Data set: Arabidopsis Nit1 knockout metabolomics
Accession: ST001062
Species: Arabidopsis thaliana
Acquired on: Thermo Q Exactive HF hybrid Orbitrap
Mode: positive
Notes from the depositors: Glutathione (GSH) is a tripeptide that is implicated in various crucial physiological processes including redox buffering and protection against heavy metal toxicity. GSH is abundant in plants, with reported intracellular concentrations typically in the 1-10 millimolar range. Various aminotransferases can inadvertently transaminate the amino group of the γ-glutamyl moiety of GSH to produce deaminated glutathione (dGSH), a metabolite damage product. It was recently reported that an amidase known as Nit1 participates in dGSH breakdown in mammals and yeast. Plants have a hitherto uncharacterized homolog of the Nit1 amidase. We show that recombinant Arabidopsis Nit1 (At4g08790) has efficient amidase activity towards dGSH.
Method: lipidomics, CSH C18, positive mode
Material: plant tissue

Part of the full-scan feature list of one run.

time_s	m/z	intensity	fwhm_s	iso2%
233	305.211	1.9e6	3	-
233	776.031	1.6e6	2	-
233	765.919	1.0e6	3	-
233	353.269	9.5e5	2	-
233	215.180	9.1e5	2	-
233	146.364	3.2e6	3	-
233	233.190	2.5e6	3	-
233	489.357	9.8e5	2	-
234	191.636	2.7e6	3	-
234	128.062	1.6e6	3	-
234	146.614	1.1e6	3	-
234	602.477	2.7e6	4	-
234	304.212	2.2e6	3	-
235	195.133	1.8e6	2	-
235	778.136	1.7e6	2	-
235	184.073	1.9e6	3	-
235	195.138	1.1e6	3	-
237	238.908	3.0e6	3	-
237	153.371	7.3e5	3	-
237	792.563	3.5e6	3	-
237	710.477	2.4e6	3	-
237	775.537	2.1e6	3	-
237	757.525	1.5e6	2	-
237	153.368	1.2e6	2	-
238	822.566	2.5e6	3	-
238	870.540	1.4e6	2	-
238	411.786	1.4e6	2	-
238	752.531	1.6e6	3	-
238	208.631	1.3e6	3	-
238	419.295	1.1e6	2	-
238	630.510	1.1e6	3	-
238	208.637	9.2e5	2	-
238	591.499	8.5e5	2	-
238	359.316	7.0e5	4	-
238	208.882	6.3e5	2	-
238	208.888	4.1e5	2	-
239	462.395	2.0e6	2	-
239	792.526	1.5e6	3	-
239	420.320	1.0e6	5	-
239	844.607	5.5e5	3	-
239	143.368	4.5e5	3	-
239	765.472	3.6e6	6	-
239	142.869	3.4e6	3	-
239	190.375	3.0e6	3	-
239	830.592	2.2e6	3	-
239	415.225	2.1e6	3	-
239	143.116	2.1e6	3	-
239	190.381	2.1e6	3	-
239	787.523	2.1e6	3	-
239	311.258	1.9e6	3	-
239	465.262	1.8e6	3	-
239	185.868	1.6e6	3	-
239	304.209	1.5e6	4	-
239	143.120	1.5e6	3	-
239	445.368	1.5e6	2	-
239	489.262	1.2e6	2	-
239	185.874	1.1e6	3	-
239	186.119	8.3e5	3	-
239	186.124	4.4e5	2	-
240	725.475	1.4e6	3	-
240	447.251	1.0e6	3	-
240	190.626	7.9e5	3	-
240	190.631	4.3e5	3	-
240	433.332	8.5e5	7	-
240	774.563	8.5e5	2	-
240	212.633	5.4e5	2	-
240	920.565	4.1e5	2	-
240	143.372	3.8e5	3	-
241	848.580	2.5e6	3	-
241	424.794	2.0e6	3	-
241	923.517	4.4e5	3	-
242	366.373	3.3e6	3	-
242	184.120	1.6e6	3	-
242	184.125	1.1e6	2	-
242	429.373	9.9e5	2	-
242	844.571	7.4e5	2	-
242	413.378	7.4e5	2	-
242	184.370	7.1e5	2	-
242	602.479	6.9e5	9	-
242	876.561	3.1e6	3	25
242	907.523	2.2e6	3	-
242	750.507	2.1e6	3	-
242	784.550	1.8e6	3	8
242	942.615	1.4e6	2	-
242	816.540	1.4e6	2	-
242	772.549	7.6e5	3	-
242	338.342	5.7e5	9	-
242	408.774	5.2e5	2	-
242	184.375	5.1e5	3	-
242	583.415	4.9e5	7	-
242	392.778	4.8e5	3	-
242	786.505	3.7e5	2	-
242	463.379	3.4e5	2	-
243	860.557	3.3e6	4	22
243	599.504	2.4e6	5	10
243	859.535	9.8e5	4	-
243	758.471	9.4e5	2	-
243	806.539	5.8e5	2	-
243	802.596	4.3e5	3	-
243	217.089	9.9e5	13	-
243	219.048	7.5e5	15	-
243	206.090	7.1e5	7	-
243	767.477	4.6e5	3	-
243	855.500	7.7e5	3	-
243	182.128	4.5e5	2	-
243	947.571	4.0e5	3	-
243	214.033	3.3e5	5	-
244	904.601	3.7e6	3	15
244	236.168	1.5e6	12	-
244	131.163	1.1e6	14	-
244	599.468	8.9e5	3	-
244	821.554	7.5e5	5	-
244	410.778	6.6e5	3	-
244	437.411	4.8e5	2	-
244	540.235	4.1e5	3	-
244	563.468	3.6e5	2	-
244	160.076	3.3e5	3	-
244	783.503	4.0e6	3	13
244	806.581	5.4e5	3	-
244	233.112	5.0e5	12	-
244	146.064	3.3e5	7	-
245	150.027	1.6e6	13	-
245	214.099	8.1e5	10	-
245	325.221	6.2e5	5	-
245	228.105	4.6e5	8	-
245	212.074	3.3e5	11	-
245	622.445	7.9e5	3	-
245	881.517	7.0e5	3	-
245	200.074	6.7e5	7	-
245	350.255	5.5e5	9	-
245	247.167	4.4e5	14	-
245	129.102	3.5e5	6	-
245	925.531	3.3e5	3	-
245	726.508	2.8e6	2	-
245	959.571	2.2e6	5	19
245	392.288	1.5e6	16	-
245	722.534	1.4e6	2	-
245	780.481	1.3e6	3	11
245	768.564	1.0e6	3	-
245	561.452	9.3e5	3	-
245	300.145	9.0e5	11	-
245	832.571	8.7e5	2	-
245	858.587	8.1e5	2	-
245	156.113	7.4e5	8	-
245	597.489	5.7e5	3	-
245	744.506	5.5e5	2	-
245	731.463	5.4e5	2	-
245	478.390	4.8e5	6	-
245	786.532	4.7e5	2	-
245	258.098	4.6e5	7	-
246	748.549	1.3e6	3	-
246	366.264	7.4e5	9	-
246	436.343	7.1e5	6	-
246	761.462	5.1e5	2	-
246	242.121	4.9e5	8	-
246	159.011	4.6e5	12	-
246	376.343	4.6e5	12	-
246	800.580	4.5e5	3	-
246	774.506	4.0e5	2	-
246	798.565	3.8e5	4	-
246	843.503	3.6e5	3	-
246	324.217	2.6e6	6	-
246	301.141	1.9e6	4	-
246	806.532	1.1e6	3	-
246	187.058	4.9e5	7	-
246	171.149	4.5e5	9	-
246	188.055	4.2e5	7	-
246	698.476	3.8e5	3	-
247	776.521	2.1e6	2	-
247	194.154	1.8e6	17	-
247	163.133	1.6e6	18	-
247	403.771	1.2e6	3	-
247	413.267	6.4e5	4	-
247	308.208	4.1e5	7	-
247	199.189	1.8e6	19	-
247	795.503	9.4e5	5	24
247	750.505	8.0e5	2	-
247	408.773	6.2e5	3	-
247	259.148	3.6e5	5	-
248	935.572	3.5e6	2	20
248	816.540	5.1e5	2	-
248	1079.596	3.2e5	3	-
248	776.232	1.2e6	3	65
248	724.492	1.2e6	3	-
248	182.128	5.9e5	2	-
248	968.631	5.3e5	3	-
248	611.468	3.8e5	2	-
248	802.595	3.6e5	1	-
248	182.133	3.6e5	2	-
249	893.589	5.4e5	3	-
249	418.390	4.5e5	2	-
249	783.456	3.5e5	3	-
249	236.074	9.0e5	12	-
249	214.032	3.7e5	6	-
249	393.241	3.3e5	3	-
250	190.629	2.8e6	3	-
250	143.369	2.3e6	3	-
250	188.631	1.9e6	4	-
250	190.634	1.9e6	3	-
250	143.373	1.5e6	3	-
250	904.599	1.5e6	3	-
250	188.637	1.4e6	4	-
250	232.120	1.4e6	12	-
250	832.608	1.3e6	3	-
250	313.274	1.3e6	3	-
250	190.879	1.3e6	3	-
250	789.544	1.2e6	5	-
250	415.225	1.1e6	3	-
250	143.620	9.9e5	3	-
250	188.882	9.6e5	4	-
250	727.491	8.8e5	3	-
250	190.885	8.4e5	3	-
250	186.372	6.4e5	3	-
250	143.624	6.2e5	3	-
250	186.377	4.2e5	2	-
250	838.551	4.2e5	3	-
250	489.262	4.1e5	3	-
250	188.887	7.0e5	3	-
250	467.278	7.0e5	3	-
250	574.545	5.3e5	2	-
250	786.506	5.2e5	5	-
250	214.078	1.2e6	12	-
251	686.475	1.9e6	3	-
251	216.095	8.8e5	12	-
251	159.030	8.2e5	6	-
251	670.469	4.8e5	2	-
251	772.548	1.2e6	2	-
251	933.623	7.7e5	4	-
251	810.540	6.6e5	2	-
252	787.476	1.3e6	2	-
252	191.884	3.4e6	2	-
252	793.560	3.0e6	2	-
252	191.890	2.0e6	2	-
252	599.504	1.8e6	2	-
252	447.347	9.3e5	5	-
252	836.627	8.5e5	2	-
252	192.135	7.6e5	2	-
252	192.140	4.8e5	2	-
252	749.520	3.8e6	2	-
252	307.227	2.9e6	2	-
252	788.545	2.2e6	4	-
252	146.864	8.9e5	2	-
252	146.868	5.4e5	2	-
252	359.316	5.3e5	2	-
254	184.074	3.9e6	3	-
254	439.379	2.2e6	3	-
254	768.950	7.2e5	3	-
254	195.887	6.7e5	3	-
254	257.211	3.2e6	3	-
254	125.000	7.2e5	3	-
255	215.088	5.9e5	7	-
255	754.774	1.2e6	2	-
256	686.477	3.6e6	3	-
256	961.589	2.1e6	2	-
256	617.501	1.5e6	3	-
257	925.531	2.9e6	4	-
257	451.358	2.1e6	2	-
257	304.208	1.6e6	4	-
257	792.169	1.9e6	3	-
257	153.368	3.6e6	3	-
257	333.243	3.1e6	3	-
257	337.274	3.0e6	4	-
257	862.641	2.5e6	3	-
257	954.616	1.9e6	2	-
257	497.311	1.6e6	3	-
257	153.619	1.6e6	3	-
257	503.374	1.6e6	3	-
257	153.622	1.1e6	3	-
257	353.269	7.2e5	2	-
258	153.372	2.7e6	3	-
258	261.221	2.0e6	3	-
258	517.390	7.7e5	3	-
258	792.972	2.7e6	3	-
258	543.406	1.6e6	3	-
258	960.588	5.9e5	3	-
259	417.315	3.1e6	2	-
259	850.598	2.7e6	2	-
259	190.634	6.3e5	2	-
259	311.258	3.8e5	2	-
260	767.485	2.5e6	2	-
260	190.629	8.9e5	2	-
260	143.369	8.6e5	2	-
261	857.517	8.4e5	4	-
261	447.348	7.3e5	3	-
261	569.436	4.2e5	2	-
261	585.452	3.5e5	5	-
261	213.142	3.2e5	2	-
261	767.546	1.7e6	4	-
261	143.873	7.2e5	3	-
261	213.137	5.7e5	3	-
261	376.342	5.1e5	3	-
261	143.877	5.1e5	3	-
261	201.639	4.2e5	2	-
262	184.629	3.4e6	2	-
262	597.488	2.9e6	3	-
262	184.874	2.2e6	2	-
262	184.880	1.5e6	2	-
262	451.358	4.8e5	2	-
262	185.130	3.7e5	2	-
262	641.515	3.0e6	3	11
262	774.564	6.5e5	2	-
263	752.523	4.0e6	3	-
263	194.154	1.9e6	15	-
263	445.368	6.2e5	6	-
263	820.557	4.9e5	2	-
263	825.614	4.6e5	2	-
263	738.146	3.5e5	2	-
263	716.568	2.7e6	2	13
263	549.488	1.2e6	2	-
263	927.537	7.6e5	3	-
263	341.306	3.6e5	3	-
263	462.147	3.3e5	2	-
263	438.504	9.5e5	3	-
264	760.488	3.1e6	3	9
264	702.508	2.5e6	3	11
264	930.617	1.5e6	3	18
264	411.786	9.7e5	3	-
264	944.631	9.1e5	3	-
264	182.631	4.6e5	3	-
264	822.565	3.0e6	3	13
264	935.572	2.8e6	3	19
264	949.587	1.0e6	3	-
264	813.492	4.3e5	4	-
265	214.101	9.5e5	7	-
265	308.208	3.8e5	6	-
265	324.217	3.4e6	6	-
265	601.520	2.1e6	3	9
265	728.524	1.9e6	2	-
265	785.519	1.9e6	3	-
265	905.580	1.9e6	3	12
265	392.288	1.8e6	14	-
265	236.168	1.8e6	13	-
265	878.577	1.7e6	3	16
265	769.489	1.3e6	4	-
265	300.145	1.1e6	11	-
265	799.526	1.0e6	3	-
265	911.573	9.6e5	3	-
265	156.113	8.5e5	11	-
265	861.550	8.3e5	3	-
265	200.074	6.9e5	10	-
265	350.255	6.3e5	13	-
265	707.463	5.8e5	2	-
265	478.390	5.0e5	8	-
265	772.506	5.0e5	5	-
265	247.167	4.5e5	8	-
265	359.316	4.3e5	8	-
265	776.546	4.2e5	3	-
265	302.145	4.1e5	5	-
265	587.505	4.0e5	4	-
265	733.479	3.9e5	3	-
265	338.342	3.5e5	6	-
265	961.587	3.4e5	8	-
265	129.102	3.3e5	7	-
266	782.499	1.3e6	3	-
266	436.343	9.7e5	6	-
266	883.532	7.3e5	3	-
266	242.121	5.3e5	8	-
266	716.230	4.7e5	2	-
266	144.175	3.8e5	7	-
266	209.081	3.5e5	4	-
266	163.133	1.7e6	9	-
266	214.074	4.3e5	4	-
266	804.478	3.8e5	3	-
266	212.074	3.6e5	11	-
266	700.493	2.9e6	3	-
266	301.141	2.5e6	4	-
266	404.778	2.0e6	3	-
266	808.550	1.7e6	3	12
266	413.267	7.0e5	4	-
266	187.058	5.3e5	9	-
267	214.102	1.4e6	4	-
267	214.080	1.2e6	7	-
267	258.098	5.1e5	8	-
267	722.475	4.6e5	3	-
267	214.145	3.6e5	5	-
267	194.121	3.5e5	8	-
267	141.001	3.8e6	16	5
267	748.506	2.7e6	2	-
267	232.120	1.2e6	10	-
267	236.074	8.7e5	10	-
267	219.048	6.2e5	10	-
267	188.055	5.2e5	8	-
267	233.112	5.0e5	9	-
267	171.149	4.5e5	14	-
267	228.105	4.5e5	9	-
268	199.189	1.8e6	18	-
268	767.508	1.4e6	2	-
268	666.546	6.3e5	3	-
268	770.579	5.8e5	3	-
268	563.468	5.4e5	3	-
268	867.527	4.2e5	2	-
268	790.585	3.8e5	2	-
268	762.554	3.5e6	3	-
268	903.565	6.6e5	6	-
269	862.573	3.1e6	3	18
269	131.163	1.3e6	7	-
269	366.264	9.0e5	12	-
269	791.482	4.3e5	2	-
269	561.489	4.1e5	3	-
269	214.953	3.2e5	5	-
